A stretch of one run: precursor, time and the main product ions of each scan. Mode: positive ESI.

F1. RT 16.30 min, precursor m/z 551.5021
mass_to_charge <- c(239.0332, 137.0056, 221.0924, 165.0648, 151.0571, 295.3034, 297.3104, 257.1430)
RelativeIntensity <- c(1000, 156, 122, 116, 90, 61, 55, 32)

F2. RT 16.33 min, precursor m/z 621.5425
mass_to_charge <- c(603.4164, 339.2355, 529.3793, 547.4191, 265.2504, 283.1710, 511.4859, 585.5570, 247.2306)
RelativeIntensity <- c(1000, 500, 367, 144, 99, 61, 56, 39, 36)

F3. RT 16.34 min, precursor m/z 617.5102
mass_to_charge <- c(361.2317, 250.1790, 264.1757, 598.4219, 339.1797, 313.2304, 335.1747, 262.2409, 305.2458, 279.1141, 366.4290, 268.2243, 354.3448, 586.4755)
RelativeIntensity <- c(1000, 472, 432, 393, 317, 294, 215, 209, 207, 62, 61, 44, 42, 33)

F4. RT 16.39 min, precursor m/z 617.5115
mass_to_charge <- c(361.1916, 250.2295, 598.3866, 313.3448, 264.2030, 262.2418, 339.2992, 335.3119, 586.4294, 599.3889, 305.0966, 268.2264, 354.3845, 279.2594, 366.4409, 543.3519, 336.0609, 247.2084, 238.0561)
RelativeIntensity <- c(1000, 708, 669, 462, 415, 301, 290, 284, 109, 106, 71, 65, 61, 61, 60, 46, 33, 32, 32)

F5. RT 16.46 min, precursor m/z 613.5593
mass_to_charge <- c(264.2273, 578.6229, 265.1249, 313.2966, 339.3466, 314.0782, 327.0864, 340.3169, 596.5159, 595.5720, 577.5399, 594.9651, 327.9691, 242.0916, 270.2581, 212.0973)
RelativeIntensity <- c(1000, 455, 297, 294, 235, 232, 165, 153, 121, 97, 60, 59, 40, 38, 38, 32)

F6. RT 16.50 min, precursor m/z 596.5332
mass_to_charge <- c(578.5109, 314.1888, 313.2770, 340.3332, 339.2879, 283.1834, 577.4166, 238.9424, 265.1803, 284.0964)
RelativeIntensity <- c(1000, 880, 741, 720, 633, 166, 149, 110, 103, 80)

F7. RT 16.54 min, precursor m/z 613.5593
mass_to_charge <- c(264.3084, 339.3878, 596.4800, 595.0242, 340.2693, 595.7849, 313.2353, 265.1981, 578.5049, 349.3743, 263.2739, 492.2616, 500.3754, 452.4422, 358.1933, 262.2663, 314.3020, 575.4658)
RelativeIntensity <- c(1000, 388, 281, 244, 205, 202, 153, 149, 135, 85, 72, 62, 61, 59, 54, 53, 44, 30)

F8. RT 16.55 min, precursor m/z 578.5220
mass_to_charge <- c(265.1772, 266.1699, 239.0822, 247.2676, 313.2580, 314.2440, 149.0091, 321.2047, 134.9947, 240.0570, 248.2201, 504.4335, 322.2003, 165.0221, 150.9860, 503.4653, 163.0685, 136.9930, 221.2506, 153.0701, 177.0267, 297.3270, 179.0975)
RelativeIntensity <- c(1000, 465, 304, 242, 223, 159, 145, 144, 138, 127, 120, 106, 90, 89, 79, 78, 58, 57, 56, 42, 35, 34, 33)

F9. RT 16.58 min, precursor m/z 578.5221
mass_to_charge <- c(265.1852, 266.1860, 247.1496, 239.0770, 313.2014, 248.1845, 135.0029, 314.2163, 321.1637, 504.4457, 240.1114, 148.9977, 165.0335, 503.4353, 322.1866, 151.0467, 163.0009, 136.9277, 297.2178, 303.1976, 176.9912, 152.9984, 135.9955)
RelativeIntensity <- c(1000, 455, 283, 264, 221, 142, 135, 134, 134, 115, 114, 109, 96, 88, 75, 73, 61, 53, 48, 42, 36, 34, 33)

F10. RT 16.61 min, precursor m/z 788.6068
mass_to_charge <- c(183.9482, 184.9715, 185.9643)
RelativeIntensity <- c(1000, 274, 113)

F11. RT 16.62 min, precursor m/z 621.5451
mass_to_charge <- c(603.4567, 339.2004, 529.3795, 547.3222, 247.2786, 265.1895, 283.2381, 511.5225, 602.4797, 585.5947)
RelativeIntensity <- c(1000, 489, 351, 114, 94, 92, 68, 54, 36, 32)

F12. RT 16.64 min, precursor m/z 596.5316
mass_to_charge <- c(578.4509, 313.2599, 340.4143, 339.3385, 240.1690, 257.1970, 283.2265, 577.2604, 297.3143, 338.7800, 258.3088, 284.0393)
RelativeIntensity <- c(1000, 507, 297, 203, 95, 76, 76, 73, 47, 45, 40, 39)

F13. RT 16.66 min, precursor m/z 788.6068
mass_to_charge <- c(183.9833, 184.9753, 185.9848)
RelativeIntensity <- c(1000, 247, 111)

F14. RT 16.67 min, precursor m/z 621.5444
mass_to_charge <- c(603.4665, 339.2393, 529.4018, 547.4170, 265.3056, 283.2162, 247.2202, 585.6612, 602.7996, 511.5482)
RelativeIntensity <- c(1000, 576, 441, 148, 116, 84, 78, 68, 61, 60)

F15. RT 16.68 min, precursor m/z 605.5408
mass_to_charge <- c(265.1886, 264.2166, 266.1996, 340.2668, 587.4892, 586.5367, 247.1669, 267.1717, 248.1702, 341.2828, 531.5010, 339.2205, 322.2382, 530.4038, 321.1987, 148.9998, 163.0009, 150.0178, 151.0545, 282.1931, 575.4632, 249.2008, 165.0491, 177.1552, 320.2346, 323.2551, 164.0115, 574.5132)
RelativeIntensity <- c(1000, 808, 682, 267, 262, 250, 234, 207, 195, 175, 134, 133, 118, 113, 109, 98, 92, 69, 54, 53, 51, 49, 44, 41, 38, 38, 37, 37)

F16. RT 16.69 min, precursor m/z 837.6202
mass_to_charge <- c(552.4661, 524.3448, 652.4982, 777.4504, 553.2214, 651.4541, 695.4496, 484.5757, 778.3698, 654.4639, 506.1151, 550.1703, 693.3406, 809.9188, 570.1139, 283.2946, 818.7743, 526.2011, 293.1794, 653.6729, 525.1297, 507.4629, 504.0162, 681.6201, 515.4807, 682.4705, 444.4687, 509.3785)
RelativeIntensity <- c(1000, 838, 779, 679, 562, 431, 269, 267, 257, 224, 202, 183, 183, 183, 181, 168, 166, 158, 130, 124, 124, 100, 100, 96, 90, 82, 81, 80)

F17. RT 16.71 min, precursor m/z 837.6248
mass_to_charge <- c(778.4481, 552.4238, 777.5062, 553.3420, 524.2489, 652.6276, 506.2021, 506.9862, 525.5530, 550.6592, 651.4150, 571.3649, 570.4264, 693.2872, 800.7363, 674.7195, 462.1911, 526.4811, 532.3032, 819.5355, 652.0845, 533.2250, 509.3492, 696.0647, 551.4095, 527.5286, 794.5288, 210.0037)
RelativeIntensity <- c(1000, 892, 745, 383, 354, 298, 260, 247, 235, 233, 212, 149, 140, 135, 129, 120, 105, 99, 90, 83, 80, 74, 72, 59, 58, 57, 57, 54)

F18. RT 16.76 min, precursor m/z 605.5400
mass_to_charge <- c(265.2022, 264.2155, 266.1668, 587.4370, 586.3941, 340.2502, 267.1610, 247.1763, 341.2561, 248.1664, 530.4404, 321.2407, 322.2164, 149.0155, 339.2425, 531.4297, 282.1871, 163.0361, 165.0748, 323.3064, 249.1853, 263.1554, 320.2343, 319.2261, 151.0013, 191.1778, 293.2292, 575.4537)
RelativeIntensity <- c(1000, 889, 609, 277, 254, 235, 199, 181, 150, 147, 125, 121, 120, 108, 105, 104, 74, 60, 56, 52, 52, 45, 41, 37, 36, 33, 32, 32)

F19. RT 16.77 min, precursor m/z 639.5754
mass_to_charge <- c(604.4844, 340.3141, 339.2949, 622.3130, 621.3874, 603.4891, 337.0937, 602.3539, 341.3448, 264.0211, 620.3724, 338.2711, 283.1985, 307.3800, 559.4905, 375.3702, 177.1643, 365.2589, 342.2685, 327.2892, 593.6080, 477.1907, 353.4169, 394.4633, 329.3845, 190.1853)
RelativeIntensity <- c(1000, 924, 849, 628, 396, 238, 174, 125, 124, 122, 117, 110, 89, 89, 63, 62, 60, 59, 57, 49, 45, 42, 41, 35, 32, 31)

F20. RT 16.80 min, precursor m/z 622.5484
mass_to_charge <- c(604.4559, 530.4695, 339.1816, 340.2550, 603.4515, 529.4516, 548.4446, 512.4380, 265.1680, 266.3153, 547.4427, 284.2511, 264.2784, 247.2659)
RelativeIntensity <- c(1000, 341, 271, 231, 183, 149, 117, 64, 62, 59, 42, 38, 32, 30)

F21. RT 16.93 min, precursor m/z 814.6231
mass_to_charge <- c(183.9778, 184.9902, 186.0511)
RelativeIntensity <- c(1000, 346, 137)

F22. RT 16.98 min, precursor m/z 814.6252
mass_to_charge <- c(184.0127, 184.9538, 186.0083, 629.6742, 529.4293)
RelativeIntensity <- c(1000, 379, 186, 61, 31)

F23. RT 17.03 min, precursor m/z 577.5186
mass_to_charge <- c(265.1713, 264.2068, 313.2428, 239.0611, 247.1137, 321.1907, 503.3796, 148.9951, 558.4390, 135.0258, 559.4371, 151.0047, 163.0226, 164.9948, 236.1628, 136.9273, 312.3200, 152.9794, 237.1417, 177.1281, 297.2637)
RelativeIntensity <- c(1000, 365, 352, 260, 218, 129, 117, 116, 111, 103, 87, 70, 65, 63, 55, 42, 37, 35, 35, 34, 34)

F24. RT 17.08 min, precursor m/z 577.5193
mass_to_charge <- c(265.1731, 313.2225, 239.0117, 264.2380, 247.1552, 321.2395, 149.0885, 503.4192, 135.1043, 558.3654, 150.9784, 559.3533, 162.9966, 165.0413, 221.1641, 137.0213, 236.2005, 237.1851, 297.1595, 177.0670)
RelativeIntensity <- c(1000, 324, 267, 260, 247, 124, 94, 90, 87, 85, 65, 63, 61, 61, 49, 47, 46, 36, 32, 31)

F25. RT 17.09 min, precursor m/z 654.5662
mass_to_charge <- c(493.3323, 465.3716, 355.1634, 636.5689, 637.4188, 327.3474, 635.4869)
RelativeIntensity <- c(1000, 605, 422, 134, 133, 91, 33)

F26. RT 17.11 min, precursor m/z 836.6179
mass_to_charge <- c(777.5002, 776.6592, 776.0636, 653.6229, 656.6534, 552.2274, 524.3185, 456.4744, 738.3499, 674.7921, 340.8677, 451.2254, 749.9576, 652.8599)
RelativeIntensity <- c(1000, 358, 268, 236, 215, 159, 81, 74, 69, 66, 45, 44, 44, 32)

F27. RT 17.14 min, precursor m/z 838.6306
mass_to_charge <- c(533.3577, 509.3215, 694.5446, 534.2668, 779.6637, 778.4072, 658.5967, 552.3784, 526.2061, 510.4849, 653.5507, 485.3559, 553.2792, 496.3590, 820.6591, 782.4655, 554.3056, 581.6776, 511.2995, 298.2576, 783.3707, 509.9765, 551.5250, 536.1978, 652.7072, 488.2657, 550.4474, 699.3711)
RelativeIntensity <- c(1000, 905, 780, 665, 613, 587, 560, 531, 467, 452, 432, 346, 267, 265, 247, 246, 242, 156, 156, 145, 140, 138, 136, 128, 128, 128, 124, 123)

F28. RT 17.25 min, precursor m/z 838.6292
mass_to_charge <- c(533.4189, 534.5224, 510.4953, 778.5787, 509.4276, 653.4953, 694.4738, 693.4974, 552.3457, 554.4335, 779.4739, 582.0794, 652.6430, 485.5734, 525.8360, 657.5256, 397.3671, 780.3602, 794.0828, 506.7237, 478.4648, 553.3409, 352.3346, 452.3591, 821.3147, 550.5040, 311.2250, 819.5894)
RelativeIntensity <- c(1000, 983, 779, 536, 505, 479, 442, 413, 327, 282, 249, 228, 215, 191, 168, 162, 157, 140, 138, 127, 119, 112, 111, 100, 86, 69, 66, 60)

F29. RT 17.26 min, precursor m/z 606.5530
mass_to_charge <- c(265.2376, 264.2202, 587.4238, 266.2530, 588.4716, 341.3041, 247.1552, 293.2214, 267.1310, 321.2174, 531.5590, 575.3945, 148.9789, 532.4424, 340.4211, 283.2184, 342.2226, 248.2145, 165.0210, 268.2056, 282.2410, 349.3153, 294.2780, 150.9978, 163.0774)
RelativeIntensity <- c(1000, 517, 366, 222, 178, 150, 122, 116, 106, 80, 70, 64, 56, 51, 50, 42, 40, 39, 39, 38, 38, 38, 37, 34, 34)

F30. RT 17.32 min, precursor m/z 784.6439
mass_to_charge <- c(725.4241, 724.4183, 184.1839, 250.9888, 439.4485, 597.5377, 639.5258, 767.3591, 623.6793, 440.4919, 546.6883, 601.7635, 600.4545)
RelativeIntensity <- c(1000, 408, 377, 346, 247, 199, 193, 179, 170, 107, 83, 74, 32)

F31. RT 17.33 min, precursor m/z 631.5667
mass_to_charge <- c(264.2152, 612.4678, 265.2181, 613.4404, 293.2003, 600.5228, 262.2014, 282.2124, 349.2354, 557.5778, 367.2584, 275.2115, 247.1500)
RelativeIntensity <- c(1000, 493, 278, 245, 146, 79, 72, 71, 62, 56, 44, 43, 37)

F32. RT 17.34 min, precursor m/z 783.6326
mass_to_charge <- c(724.3903, 600.6050, 438.3625, 437.3460, 723.2474, 622.4258, 184.0319, 766.7108, 239.0939, 439.3714, 511.4111)
RelativeIntensity <- c(1000, 291, 174, 126, 107, 95, 78, 45, 43, 40, 31)

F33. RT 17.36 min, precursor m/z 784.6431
mass_to_charge <- c(725.4359, 767.5637, 439.3085, 724.7328, 293.1414, 463.2170, 601.4465, 463.7419, 289.3625, 447.1677, 461.2813, 579.5865)
RelativeIntensity <- c(1000, 539, 306, 197, 170, 169, 143, 126, 115, 109, 75, 31)

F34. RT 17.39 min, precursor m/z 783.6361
mass_to_charge <- c(724.3312, 438.3793, 437.2852, 600.4304, 766.6908, 723.5531, 311.2921, 622.4630, 184.1238, 766.1646, 185.0162, 461.4720, 512.4535, 201.2572, 621.6853)
RelativeIntensity <- c(1000, 230, 189, 180, 125, 73, 67, 67, 58, 57, 48, 46, 45, 36, 32)

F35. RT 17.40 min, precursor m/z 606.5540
mass_to_charge <- c(265.2284, 264.2406, 587.4037, 266.2402, 341.2863, 588.3911, 293.1692, 247.1815, 267.1460, 321.2338, 531.5135, 575.4338, 340.3749, 149.0516, 268.1716, 282.3098, 283.1985, 342.2453, 163.0242, 150.9962, 248.1450, 349.2013, 532.5704)
RelativeIntensity <- c(1000, 560, 395, 176, 158, 157, 128, 118, 86, 73, 69, 54, 51, 46, 42, 41, 39, 39, 35, 35, 34, 34, 31)

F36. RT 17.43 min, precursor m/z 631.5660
mass_to_charge <- c(264.2214, 612.5375, 265.2126, 613.5371, 293.2180, 600.4833, 282.1699, 262.1747, 349.2629, 557.5430, 247.1681, 275.1981, 367.2681, 601.3915)
RelativeIntensity <- c(1000, 470, 264, 154, 116, 62, 62, 54, 50, 41, 37, 36, 35, 31)

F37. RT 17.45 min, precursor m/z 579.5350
mass_to_charge <- c(239.0534, 267.1087, 137.0297, 265.1782, 266.1768, 151.0934, 164.9566, 253.0452, 249.2079, 221.0523, 323.2706, 240.0400, 314.3159, 179.1334, 248.1566, 295.2336, 313.3560, 247.2920, 312.3277, 152.9171, 285.3070, 297.2953, 561.4995, 135.1003, 322.3452, 321.2525, 504.5406, 560.5912)
RelativeIntensity <- c(1000, 659, 299, 255, 247, 193, 187, 187, 152, 148, 117, 96, 89, 78, 73, 73, 70, 67, 66, 63, 59, 57, 52, 50, 48, 41, 39, 39)

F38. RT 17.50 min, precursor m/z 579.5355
mass_to_charge <- c(239.0319, 267.1432, 266.2124, 265.1956, 137.0052, 253.0648, 165.0136, 150.9956, 249.2415, 221.0761, 297.3354, 322.3883, 323.3940, 248.2000, 179.1126, 138.9715, 295.2672, 313.1604, 240.1131, 257.3070, 341.3640, 149.8752, 325.2828)
RelativeIntensity <- c(1000, 723, 261, 258, 237, 231, 214, 184, 149, 133, 92, 89, 87, 80, 67, 53, 52, 46, 43, 38, 34, 31, 31)

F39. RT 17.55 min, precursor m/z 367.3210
mass_to_charge <- c(293.1980, 275.1825, 134.9936, 94.9315, 108.9685, 120.9488, 149.0394, 122.9779, 349.2596, 96.9521, 163.0031, 110.9664, 136.9991, 177.0528, 92.9289, 106.9927, 191.0896, 205.1550, 179.0677, 150.9837, 124.9425, 331.2544, 138.9942, 219.1706, 165.0138, 193.0866, 152.9915, 90.8906)
RelativeIntensity <- c(1000, 573, 393, 380, 363, 309, 262, 252, 232, 210, 200, 135, 119, 115, 115, 114, 86, 83, 79, 75, 68, 68, 66, 59, 58, 56, 55, 47)

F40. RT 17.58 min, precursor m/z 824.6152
mass_to_charge <- c(765.3370, 184.0462, 655.4319, 526.4793, 756.3427, 644.6572, 805.9117, 538.4636, 641.4641, 198.0940, 643.7209, 369.3441, 740.5466, 570.5290, 518.5930, 451.4527, 569.4603)
RelativeIntensity <- c(1000, 718, 189, 133, 87, 80, 73, 68, 62, 62, 56, 55, 52, 48, 37, 36, 32)

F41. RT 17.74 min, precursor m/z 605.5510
mass_to_charge <- c(264.2287, 586.4543, 265.2198, 587.4907, 282.2037, 340.3329, 574.4390, 341.3152, 247.1460, 293.2516)
RelativeIntensity <- c(1000, 350, 276, 130, 64, 64, 52, 46, 40, 31)

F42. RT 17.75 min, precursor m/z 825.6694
mass_to_charge <- c(766.2155, 645.5872, 184.0851, 682.7834, 225.1404, 214.0381, 625.6808, 766.7273, 644.5888, 597.7733, 295.2174, 185.1326, 584.3190, 569.5455, 570.4545, 653.2728, 763.5455, 727.6364, 614.3636, 757.3636)
RelativeIntensity <- c(1000, 215, 190, 167, 148, 139, 139, 129, 125, 124, 124, 104, 98, 74, 60, 60, 60, 52, 49, 49)

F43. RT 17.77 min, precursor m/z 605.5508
mass_to_charge <- c(264.2308, 586.4485, 265.1945, 587.5043, 282.1928, 340.3310, 341.3056, 574.3993, 247.1390, 293.2015)
RelativeIntensity <- c(1000, 364, 295, 144, 62, 61, 55, 53, 33, 32)

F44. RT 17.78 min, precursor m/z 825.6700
mass_to_charge <- c(766.4028, 543.5292, 184.0823, 571.4930, 787.5892, 533.3625, 198.0107, 185.1403, 437.3214, 587.4194, 623.4139, 483.3173, 793.2346, 569.5905, 477.3180, 359.3636, 313.0909, 527.4545, 644.3636, 779.2728, 249.0909, 311.2727, 645.9091)
RelativeIntensity <- c(1000, 257, 230, 176, 172, 165, 164, 116, 107, 99, 90, 88, 84, 82, 71, 52, 42, 42, 42, 41, 41, 41, 40)

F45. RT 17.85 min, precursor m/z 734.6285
mass_to_charge <- c(184.0833, 573.4409, 463.2715, 717.4192, 437.3289, 699.4529, 465.4620, 311.2571, 478.4582)
RelativeIntensity <- c(1000, 511, 303, 235, 114, 66, 64, 52, 41)

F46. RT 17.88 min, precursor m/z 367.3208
mass_to_charge <- c(293.2113, 275.2060, 94.9403, 134.9817, 108.9563, 120.9784, 349.1872, 149.0199, 122.9718, 96.9482, 162.9998, 110.9832, 137.1059, 177.0589, 106.9966, 92.9319, 191.0496, 205.2087, 124.9606, 165.0029, 193.0631, 219.2097, 150.9414, 153.1208, 179.1329, 181.1080, 90.9156, 233.0900)
RelativeIntensity <- c(1000, 605, 372, 339, 333, 324, 261, 252, 218, 193, 179, 143, 120, 118, 113, 97, 96, 86, 76, 66, 66, 61, 60, 57, 57, 56, 53, 51)

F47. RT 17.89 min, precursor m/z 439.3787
mass_to_charge <- c(126.9643, 239.0632, 108.9393, 122.9535, 137.0678, 221.2055, 238.2544, 125.0899, 151.0952, 111.0168, 165.0591, 237.1275, 138.9799, 201.0212, 134.9885)
RelativeIntensity <- c(1000, 834, 547, 330, 187, 123, 107, 106, 89, 77, 72, 55, 47, 34, 34)

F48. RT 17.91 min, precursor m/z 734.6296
mass_to_charge <- c(573.4270, 183.9889, 463.3141, 717.4029, 437.3806, 461.3053, 699.4936, 439.2668, 263.2238, 465.5684, 605.5427, 716.5143)
RelativeIntensity <- c(1000, 916, 781, 569, 312, 158, 122, 118, 81, 73, 36, 32)

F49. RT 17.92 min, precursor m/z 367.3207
mass_to_charge <- c(293.2030, 275.1828, 134.9857, 94.9493, 108.9759, 121.0005, 148.9943, 349.2297, 122.9755, 96.9437, 163.0567, 110.9686, 92.9485, 137.0961, 177.0588, 106.9420, 191.0872, 124.9993, 331.2661, 205.0999, 219.1117, 179.1405, 150.9965, 139.0442, 165.0121, 153.0046, 193.0913, 90.8886)
RelativeIntensity <- c(1000, 593, 417, 359, 315, 305, 254, 238, 215, 213, 174, 134, 125, 110, 96, 96, 87, 75, 75, 73, 71, 70, 69, 57, 55, 53, 51, 51)

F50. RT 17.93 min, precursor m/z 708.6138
mass_to_charge <- c(437.2824, 547.3722, 463.3171, 411.3241, 465.4098, 691.4651, 663.2975, 409.2493, 439.3938, 435.3376, 575.5384)
RelativeIntensity <- c(1000, 968, 557, 444, 241, 229, 221, 102, 85, 50, 37)

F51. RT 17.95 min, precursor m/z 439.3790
mass_to_charge <- c(126.9327, 239.0551, 108.9726, 122.9806, 137.0143, 221.1757, 124.9914, 165.0639, 111.0372, 238.1997, 150.9973, 237.1042, 201.0651, 138.9660, 135.1273, 219.1914)
RelativeIntensity <- c(1000, 867, 424, 262, 176, 113, 98, 88, 78, 72, 70, 55, 45, 42, 40, 32)

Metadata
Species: Mus musculus
Mass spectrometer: LTQ-FT Thermo Scientific
Study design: Lipid droplets were isolated from hepatocytes of mice that were fed normal chow, fasted, or fed a high-fat diet. Lipidomic profiles of triacylglycerols and phospholipids were compared to see how nutritional stress changes the lipid droplet lipidome.
Run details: treatment: fed high-fat diet; material: hepatocyte lipid droplets; method: phospholipid positive mode LC-MS, FT-ICR; genotype: wild type
Title: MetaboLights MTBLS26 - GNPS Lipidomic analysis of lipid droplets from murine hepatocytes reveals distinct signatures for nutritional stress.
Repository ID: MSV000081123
